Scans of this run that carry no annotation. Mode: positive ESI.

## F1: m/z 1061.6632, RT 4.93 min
104.0800 (Intensität 3003)
184.0537 (Intensität 1147)
337.2636 (Intensität 495)
457.2286 (Intensität 247)
483.2447 (Intensität 4165)
484.2494 (Intensität 866)
502.3248 (Intensität 211)
520.3370 (Intensität 4302)
521.3423 (Intensität 1010)
522.3442 (Intensität 365)
542.3213 (Intensität 10000)
543.3223 (Intensität 2961)
544.3279 (Intensität 652)
627.3409 (Intensität 204)
1061.6671 (Intensität 460)

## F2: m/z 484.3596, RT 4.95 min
144.0789 (Intensität 488)
154.9872 (Intensität 271)
159.0698 (Intensität 589)
175.0993 (Intensität 662)
188.0519 (Intensität 1654)
189.0548 (Intensität 244)
205.0793 (Intensität 316)
222.1168 (Intensität 273)
236.1336 (Intensität 10000)
237.1356 (Intensität 1351)
313.2624 (Intensität 2629)
314.2673 (Intensität 496)
413.3413 (Intensität 663)
414.3459 (Intensität 255)
466.3486 (Intensität 1755)
467.3498 (Intensität 690)
482.3444 (Intensität 300)
484.3601 (Intensität 8433)

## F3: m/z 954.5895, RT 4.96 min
104.0799 (Intensität 1159)
184.0540 (Intensität 2988)
313.2627 (Intensität 267)
337.2639 (Intensität 824)
339.2797 (Intensität 985)
340.2829 (Intensität 226)
419.2520 (Intensität 260)
454.2878 (Intensität 212)
502.3253 (Intensität 538)
520.3370 (Intensität 10000)
521.3406 (Intensität 3013)
522.3442 (Intensität 630)
524.2951 (Intensität 306)

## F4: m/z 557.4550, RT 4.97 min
95.0572 (Intensität 776)
105.0429 (Intensität 681)
109.0752 (Intensität 611)
119.0600 (Intensität 875)
131.0611 (Intensität 605)
145.0787 (Intensität 604)
147.0939 (Intensität 564)
161.1112 (Intensität 867)
175.1279 (Intensität 1069)
189.1444 (Intensität 605)
279.2181 (Intensität 632)
303.2201 (Intensität 560)
317.2365 (Intensität 847)
331.2527 (Intensität 679)
375.3188 (Intensität 749)
387.3186 (Intensität 569)
539.4441 (Intensität 699)
557.4547 (Intensität 10000)

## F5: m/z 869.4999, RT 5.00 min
95.0575 (Intensität 229)
98.9566 (Intensität 502)
109.0747 (Intensität 260)
123.0917 (Intensität 240)
151.1258 (Intensität 266)
154.9885 (Intensität 3992)
163.1272 (Intensität 227)
165.1431 (Intensität 233)
173.0007 (Intensität 1132)
245.2113 (Intensität 1714)
246.2151 (Intensität 357)
263.2233 (Intensität 5234)
264.2267 (Intensität 1096)
337.2642 (Intensität 10000)
338.2675 (Intensität 2395)
339.2714 (Intensität 296)
417.2339 (Intensität 1305)
418.2371 (Intensität 352)

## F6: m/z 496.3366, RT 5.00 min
86.0671 (Intensität 490)
104.0799 (Intensität 2289)
124.9748 (Intensität 639)
144.0787 (Intensität 288)
154.9886 (Intensität 345)
184.0540 (Intensität 10000)
185.0574 (Intensität 632)
236.1337 (Intensität 6748)
237.1373 (Intensität 654)
258.0953 (Intensität 203)
313.2628 (Intensität 480)
337.2644 (Intensität 632)
478.3319 (Intensität 447)
480.3634 (Intensität 853)

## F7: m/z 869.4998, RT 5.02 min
95.0573 (Intensität 257)
98.9564 (Intensität 556)
109.0744 (Intensität 295)
123.0919 (Intensität 240)
149.1100 (Intensität 222)
151.1254 (Intensität 266)
154.9885 (Intensität 3745)
165.1429 (Intensität 236)
173.0004 (Intensität 1132)
245.2114 (Intensität 1691)
246.2153 (Intensität 268)
263.2233 (Intensität 5020)
264.2264 (Intensität 996)
337.2642 (Intensität 10000)
338.2677 (Intensität 2374)
339.2706 (Intensität 315)
417.2346 (Intensität 1056)
418.2372 (Intensität 308)

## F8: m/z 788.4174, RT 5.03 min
310.1335 (Intensität 1298)
310.1683 (Intensität 695)
328.1439 (Intensität 829)
328.1802 (Intensität 942)
337.2642 (Intensität 1105)
354.1616 (Intensität 1188)
372.1726 (Intensität 10000)
373.1762 (Intensität 2397)
408.1504 (Intensität 1874)
409.1549 (Intensität 411)
434.1302 (Intensität 492)
452.1421 (Intensität 9038)
453.1453 (Intensität 2262)
454.1477 (Intensität 364)
526.1818 (Intensität 938)
770.4056 (Intensität 1433)
771.4072 (Intensität 679)
788.4169 (Intensität 7925)

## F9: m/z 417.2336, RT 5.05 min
81.0399 (Intensität 1709)
95.0574 (Intensität 2233)
98.9562 (Intensität 4260)
105.0432 (Intensität 1013)
107.0583 (Intensität 657)
109.0749 (Intensität 1609)
118.0604 (Intensität 709)
119.0609 (Intensität 623)
121.0766 (Intensität 689)
123.0917 (Intensität 793)
137.1093 (Intensität 673)
147.0939 (Intensität 877)
154.9884 (Intensität 10000)
161.1111 (Intensität 721)
163.1275 (Intensität 616)
175.1272 (Intensität 671)
245.2118 (Intensität 851)
263.2229 (Intensität 1880)

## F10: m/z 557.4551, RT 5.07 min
81.0397 (Intensität 1060)
95.0580 (Intensität 1006)
105.0433 (Intensität 677)
119.0603 (Intensität 1109)
133.0769 (Intensität 724)
135.0933 (Intensität 696)
161.1107 (Intensität 948)
175.1275 (Intensität 969)
189.1465 (Intensität 701)
236.1346 (Intensität 1000)
317.2373 (Intensität 1026)
331.2543 (Intensität 684)
375.3174 (Intensität 750)
401.3331 (Intensität 724)
475.2110 (Intensität 760)
498.3748 (Intensität 1409)
539.4459 (Intensität 743)
557.4541 (Intensität 10000)

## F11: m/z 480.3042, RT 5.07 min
84.0516 (Intensität 231)
95.0570 (Intensität 363)
109.0751 (Intensität 271)
121.0759 (Intensität 296)
130.0619 (Intensität 768)
135.0929 (Intensität 249)
154.9884 (Intensität 467)
173.0006 (Intensität 237)
176.1083 (Intensität 558)
222.1173 (Intensität 1467)
265.2386 (Intensität 326)
308.2838 (Intensität 1669)
309.2876 (Intensität 390)
337.2639 (Intensität 363)
339.2793 (Intensität 10000)
340.2826 (Intensität 2408)
341.2867 (Intensität 284)
395.2697 (Intensität 1377)

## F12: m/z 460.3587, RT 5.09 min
102.0280 (Intensität 479)
144.0796 (Intensität 807)
148.0738 (Intensität 639)
162.0919 (Intensität 222)
194.0830 (Intensität 1273)
194.9833 (Intensität 217)
195.0881 (Intensität 581)
236.1332 (Intensität 10000)
237.1372 (Intensität 1298)
299.2448 (Intensität 329)
337.2640 (Intensität 209)
365.2780 (Intensität 1212)
366.2825 (Intensität 220)
442.3487 (Intensität 1724)
443.3510 (Intensität 287)
457.2270 (Intensität 237)
458.2310 (Intensität 352)
460.3583 (Intensität 7349)

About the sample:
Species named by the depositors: Several mushrooms species
Mass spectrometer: impact HD
Study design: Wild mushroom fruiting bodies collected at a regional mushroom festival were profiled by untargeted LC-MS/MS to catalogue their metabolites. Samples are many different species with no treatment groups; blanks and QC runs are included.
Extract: methanol
Setting: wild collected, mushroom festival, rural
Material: mushroom fruiting body tissue
Data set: Mount Pisgah Mushrooms 2019 Samples
